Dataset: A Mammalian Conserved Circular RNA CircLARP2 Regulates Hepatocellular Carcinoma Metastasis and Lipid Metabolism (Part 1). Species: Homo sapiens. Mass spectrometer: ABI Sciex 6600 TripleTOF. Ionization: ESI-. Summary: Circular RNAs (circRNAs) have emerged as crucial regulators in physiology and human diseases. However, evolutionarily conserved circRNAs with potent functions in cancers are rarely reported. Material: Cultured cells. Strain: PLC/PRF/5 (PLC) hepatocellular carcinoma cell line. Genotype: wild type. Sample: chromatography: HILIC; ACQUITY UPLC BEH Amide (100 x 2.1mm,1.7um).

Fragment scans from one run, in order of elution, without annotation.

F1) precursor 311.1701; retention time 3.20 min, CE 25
VS, > 60 %: 174.956. M, 5–25 %: 146.961; 311.170. W, ≤ 5 %: 242.944; 282.879; 148.957.

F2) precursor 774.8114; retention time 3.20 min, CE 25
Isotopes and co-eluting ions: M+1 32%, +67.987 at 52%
VS, > 60 %: 434.875; 304.915. S, 25–60 %: 215.868; 329.276; 196.780; 174.956.

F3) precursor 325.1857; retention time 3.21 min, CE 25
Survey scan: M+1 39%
VS, > 60 %: 325.184. S, 25–60 %: 189.008. M, 5–25 %: 174.957; 146.961; 144.904; 178.949; 108.923; 188.950; 228.959; 279.858; 126.905. W, ≤ 5 %: 134.147.

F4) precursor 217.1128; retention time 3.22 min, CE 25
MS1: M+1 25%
VS, > 60 %: 175.065. S, 25–60 %: 146.961; 148.957. M, 5–25 %: 148.948; 217.112; 159.860; 96.959; 127.870; 133.018; 120.954; 132.923; 170.884; 87.008.

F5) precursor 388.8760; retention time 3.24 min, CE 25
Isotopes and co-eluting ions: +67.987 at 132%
VS, > 60 %: 174.956. M, 5–25 %: 252.909; 184.950; 99.071; 184.895; 166.102; 80.097.

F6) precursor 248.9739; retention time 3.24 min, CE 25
VS, > 60 %: 112.985; 248.974. M, 5–25 %: 180.912; 180.924. W, ≤ 5 %: 180.972; 136.932; 136.909.

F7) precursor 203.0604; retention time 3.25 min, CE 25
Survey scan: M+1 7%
VS, > 60 %: 161.013. M, 5–25 %: 203.061; 114.938; 118.966; 157.000; 158.997. W, ≤ 5 %: 201.045; 115.920; 146.960; 175.066; 184.951; 184.875; 116.928.

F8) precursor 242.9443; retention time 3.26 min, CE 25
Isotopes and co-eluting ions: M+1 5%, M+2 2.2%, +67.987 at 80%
VS, > 60 %: 174.956. S, 25–60 %: 146.961. W, ≤ 5 %: 148.956.

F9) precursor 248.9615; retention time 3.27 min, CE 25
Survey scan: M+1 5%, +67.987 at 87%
VS, > 60 %: 112.985. M, 5–25 %: 180.912; 180.923. W, ≤ 5 %: 180.973; 136.932; 136.910.

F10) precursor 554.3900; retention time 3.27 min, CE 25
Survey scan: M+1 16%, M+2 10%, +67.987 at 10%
VS, > 60 %: 494.364. M, 5–25 %: 304.916; 508.279; 174.956; 214.808; 400.924; 129.101; 112.985; 77.940.

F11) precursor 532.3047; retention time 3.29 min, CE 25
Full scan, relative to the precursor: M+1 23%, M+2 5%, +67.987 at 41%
VS, > 60 %: 464.317. M, 5–25 %: 196.038; 335.297. W, ≤ 5 %: 174.956; 140.012; 267.270; 191.947; 78.958; 207.986; 295.745; 146.950.

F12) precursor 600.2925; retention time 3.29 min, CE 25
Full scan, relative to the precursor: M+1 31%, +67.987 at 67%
VS, > 60 %: 464.316. M, 5–25 %: 532.297; 174.956; 259.936; 191.946. W, ≤ 5 %: 185.077; 92.127; 284.136; 318.711; 369.361; 349.351; 476.878; 348.707; 115.030.

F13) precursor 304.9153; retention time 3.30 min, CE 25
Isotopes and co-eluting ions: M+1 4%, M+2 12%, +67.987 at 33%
VS, > 60 %: 174.956. M, 5–25 %: 146.961. W, ≤ 5 %: 304.914; 248.925; 276.920; 214.161.

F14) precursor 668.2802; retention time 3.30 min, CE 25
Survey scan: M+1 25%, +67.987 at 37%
VS, > 60 %: 464.317. M, 5–25 %: 532.302; 112.985; 214.761; 183.897; 91.994.

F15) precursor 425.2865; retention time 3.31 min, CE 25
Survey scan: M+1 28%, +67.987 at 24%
VS, > 60 %: 174.956; 391.299; 288.938; 347.309. S, 25–60 %: 158.978; 425.289. M, 5–25 %: 379.294; 419.512; 295.803; 112.986; 338.310; 357.228; 164.926; 162.183.

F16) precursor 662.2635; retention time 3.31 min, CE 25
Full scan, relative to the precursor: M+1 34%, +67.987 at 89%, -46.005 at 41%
VS, > 60 %: 548.270. S, 25–60 %: 594.274. M, 5–25 %: 214.990; 223.965; 321.904; 174.956; 164.926; 214.969; 616.248; 309.055; 576.327; 208.975; 562.603; 627.719; 280.929; 515.428; 379.093; 311.130; 192.017; 154.143; 147.958.

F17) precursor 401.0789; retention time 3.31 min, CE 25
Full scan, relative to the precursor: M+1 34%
VS, > 60 %: 331.110; 112.985; 357.089. S, 25–60 %: 313.099; 213.764. M, 5–25 %: 264.878; 264.938; 248.911; 180.973; 272.918; 76.924; 348.302.

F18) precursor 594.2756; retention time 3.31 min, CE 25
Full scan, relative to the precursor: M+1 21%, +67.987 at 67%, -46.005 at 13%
VS, > 60 %: 548.268. S, 25–60 %: 594.277; 164.926; 223.964. M, 5–25 %: 214.084; 214.061; 464.317; 174.956.

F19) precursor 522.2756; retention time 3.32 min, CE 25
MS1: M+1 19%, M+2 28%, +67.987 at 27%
VS, > 60 %: 464.316. M, 5–25 %: 297.280; 522.275; 174.955; 196.038; 215.906; 112.985; 186.035; 215.188; 95.965; 215.925; 148.923; 131.096.

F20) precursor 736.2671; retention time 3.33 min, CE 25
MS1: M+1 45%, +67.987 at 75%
VS, > 60 %: 464.314. S, 25–60 %: 112.985; 215.006; 532.306. M, 5–25 %: 629.770; 179.061; 107.139.

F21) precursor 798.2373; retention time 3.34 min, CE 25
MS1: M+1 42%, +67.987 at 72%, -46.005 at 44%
VS, > 60 %: 213.973; 548.269; 112.985; 616.256. S, 25–60 %: 174.955; 206.051; 213.950; 153.803; 111.114.

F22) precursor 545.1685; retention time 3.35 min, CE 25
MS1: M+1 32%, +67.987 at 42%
VS, > 60 %: 278.916; 408.875. S, 25–60 %: 409.193. M, 5–25 %: 184.983; 511.127; 125.005; 112.985.

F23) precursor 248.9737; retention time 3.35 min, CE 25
VS, > 60 %: 112.985; 248.974. M, 5–25 %: 180.912; 180.923. W, ≤ 5 %: 180.973; 136.932; 220.914; 198.923; 136.909.

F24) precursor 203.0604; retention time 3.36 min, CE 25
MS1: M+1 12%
VS, > 60 %: 161.013. M, 5–25 %: 203.060; 118.966; 114.938; 156.999. W, ≤ 5 %: 158.997; 201.045; 175.065; 184.876; 158.928; 156.956; 129.003; 115.920; 184.948; 187.053.

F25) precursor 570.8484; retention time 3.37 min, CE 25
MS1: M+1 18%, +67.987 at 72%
VS, > 60 %: 304.915. S, 25–60 %: 434.875; 174.956. M, 5–25 %: 366.897; 217.922; 365.781.

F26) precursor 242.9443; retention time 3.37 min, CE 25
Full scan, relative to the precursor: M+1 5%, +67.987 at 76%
VS, > 60 %: 174.956. S, 25–60 %: 146.961. W, ≤ 5 %: 148.956.

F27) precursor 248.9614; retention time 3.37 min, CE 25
VS, > 60 %: 112.985. M, 5–25 %: 180.912; 180.924. W, ≤ 5 %: 180.973; 214.128; 136.909; 136.932.

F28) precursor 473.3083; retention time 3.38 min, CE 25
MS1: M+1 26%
VS, > 60 %: 473.309. M, 5–25 %: 268.886; 200.967; 268.955; 217.091; 349.759; 81.034; 120.999; 204.907; 80.050.

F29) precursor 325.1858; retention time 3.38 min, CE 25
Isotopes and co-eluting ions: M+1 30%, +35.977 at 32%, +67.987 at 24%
VS, > 60 %: 325.185. S, 25–60 %: 189.008. M, 5–25 %: 174.956; 146.961; 126.905; 279.858; 144.942; 144.904. W, ≤ 5 %: 261.329; 160.056; 123.925.

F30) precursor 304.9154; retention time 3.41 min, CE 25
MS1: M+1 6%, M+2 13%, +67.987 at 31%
VS, > 60 %: 174.956. M, 5–25 %: 146.961. W, ≤ 5 %: 304.916; 248.925; 276.920.
